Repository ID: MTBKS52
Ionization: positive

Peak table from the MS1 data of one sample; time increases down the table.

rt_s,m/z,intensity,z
791,366.369,2.1e1,-
791,491.176,5.4e1,-
793,436.259,1.9e1,-
793,184.985,4.3e1,-
794,113.015,2.8e1,-
794,489.165,2.2e1,-
794,141.957,2.5e1,-
795,591.104,2.2e1,-
795,113.964,2.0e1,-
796,139.989,7.9e1,-
796,489.174,2.6e1,-
796,245.226,2.2e1,-
797,492.174,2.8e1,-
797,591.097,2.5e1,-
797,263.238,7.2e1,-
797,869.486,5.6e1,1
797,141.983,3.7e1,-
798,491.167,8.4e1,-
799,158.961,3.0e1,-
800,339.286,2.4e1,-
801,436.248,2.3e1,-
802,491.173,5.8e1,-
803,243.884,3.2e1,-
804,165.989,2.0e1,-
805,466.270,5.5e1,-
806,578.191,1.9e1,-
808,536.190,2.6e1,-
808,110.018,2.6e1,-
808,336.328,3.0e1,-
808,578.201,2.6e1,-
809,711.195,2.5e1,-
809,338.283,3.3e1,-
809,507.269,2.3e1,-
810,917.509,4.6e1,-
812,1021.461,4.5e1,-
812,540.184,6.7e1,-
812,243.890,2.6e1,-
812,713.204,2.0e1,-
813,530.385,4.6e1,-
813,691.435,2.2e1,-
813,457.232,3.8e1,-
813,639.123,2.5e1,-
813,918.526,2.4e1,-
814,270.594,3.1e1,-
814,464.206,3.0e1,-
814,263.238,2.5e1,-
814,540.195,7.3e1,-
814,633.414,4.8e1,1
814,888.527,4.1e1,-
814,600.408,3.4e1,-
815,617.415,3.2e1,1
815,473.264,2.8e1,-
815,895.485,2.3e1,-
815,578.189,3.7e1,-
815,599.421,2.9e1,-
816,491.271,3.7e1,-
816,509.292,3.3e1,-
816,140.996,2.7e1,-
816,705.341,2.4e1,2
816,182.962,2.2e1,-
816,894.485,7.1e1,-
816,527.226,2.1e1,-
817,529.388,8.4e1,-
817,538.187,3.1e1,-
817,616.406,2.8e1,-
817,747.434,1.9e1,-
817,1022.471,4.1e1,-
817,449.256,2.9e1,-
818,1023.458,5.1e1,1
818,435.248,2.8e1,-
818,673.423,2.6e1,-
818,511.722,2.6e1,-
818,973.435,2.0e1,-
818,537.187,6.5e1,-
818,711.204,6.1e1,-
818,542.194,3.3e1,-
818,300.979,2.9e1,-
818,539.687,2.0e1,-
818,540.677,1.9e1,-
819,947.508,3.4e1,-
819,511.731,2.3e1,-
819,705.375,2.1e1,-
819,340.360,3.8e1,-
820,290.607,7.2e1,-
820,511.223,7.3e1,1
820,534.287,5.7e1,1
820,917.507,5.4e1,-
820,537.196,5.2e1,-
820,340.353,3.4e1,-
820,291.606,3.3e1,-
821,1021.452,7.0e1,1
821,271.095,5.0e1,2
821,947.532,3.9e1,1
821,101.072,2.2e1,-
821,615.409,2.0e1,-
822,536.178,4.5e1,-
822,745.417,3.3e1,-
822,918.500,2.5e1,-
822,300.975,2.7e1,-
823,691.425,2.7e1,-
824,143.960,5.0e1,-
824,143.964,5.3e1,-
824,711.208,2.1e1,-
825,457.232,4.9e1,-
825,542.191,1.9e1,-
826,418.245,2.9e1,-
826,435.256,2.6e1,-
826,747.424,4.6e1,-
826,376.314,2.9e1,-
827,141.959,2.0e1,-
828,417.239,7.1e1,-
828,545.380,5.4e1,-
828,607.255,3.6e1,1
828,182.963,3.1e1,-
828,748.433,2.5e1,-
828,651.421,2.0e1,-
828,245.881,2.0e1,-
829,525.375,7.4e1,-
829,599.411,3.0e1,-
829,634.418,2.2e1,-
830,563.395,3.2e1,-
830,616.415,1.9e1,-
830,337.272,7.5e1,-
830,691.409,3.4e1,1
830,280.262,2.3e1,-
831,617.418,3.2e1,-
831,145.953,2.0e1,-
832,141.983,4.4e1,-
833,263.236,3.3e1,-
833,182.968,3.4e1,-
835,113.968,2.0e1,-
836,141.988,3.5e1,-
836,141.961,2.6e1,-
836,223.990,2.1e1,1
837,143.960,6.1e1,-
838,184.988,7.4e1,-
838,186.982,3.8e1,-
838,115.966,3.3e1,-
838,245.882,2.0e1,-
839,508.338,2.4e1,-
839,100.012,2.0e1,-
840,243.886,4.3e1,-
840,223.992,2.0e1,-
840,633.415,7.4e1,-
841,145.957,2.5e1,-
841,672.416,1.9e1,-
841,616.410,5.9e1,-
841,143.963,5.8e1,-
842,615.401,5.0e1,-
843,140.996,4.2e1,-
844,141.983,5.1e1,-
844,139.989,8.6e1,-
846,245.228,7.3e1,-
846,417.238,4.2e1,-
846,411.209,3.2e1,-
846,383.236,2.6e1,-
846,311.254,2.3e1,-
846,223.989,2.0e1,-
847,338.272,5.0e1,-
847,143.965,4.5e1,-
848,243.883,3.8e1,-
848,182.964,2.9e1,-
848,457.235,2.8e1,-
848,101.071,2.1e1,-
849,100.012,2.0e1,-
849,311.258,2.0e1,-
850,333.152,5.5e1,-
850,610.370,3.1e1,-
850,243.212,2.8e1,-
850,375.312,2.3e1,-
850,602.424,2.1e1,-
851,261.223,6.1e1,-
851,339.148,3.3e1,-
851,332.145,3.3e1,-
851,301.216,2.8e1,-
851,123.116,2.3e1,-
851,281.235,3.3e1,-
851,109.103,2.5e1,-
852,184.985,4.4e1,-
853,1046.618,5.7e1,1
854,273.082,7.6e1,-
854,799.532,2.1e1,-
854,749.426,7.2e1,-
854,764.383,7.1e1,-
854,867.314,6.5e1,1
854,714.470,5.9e1,-
854,691.403,5.9e1,-
854,499.319,4.3e1,-
854,726.406,3.9e1,-
854,1579.777,2.7e1,-
855,738.419,8.5e1,2
855,806.393,8.3e1,-
855,741.919,8.3e1,-
855,627.342,7.8e1,-
855,811.527,6.6e1,-
855,487.344,5.9e1,-
855,735.909,4.9e1,-
855,812.541,3.8e1,-
855,269.177,3.7e1,-
855,661.343,3.2e1,-
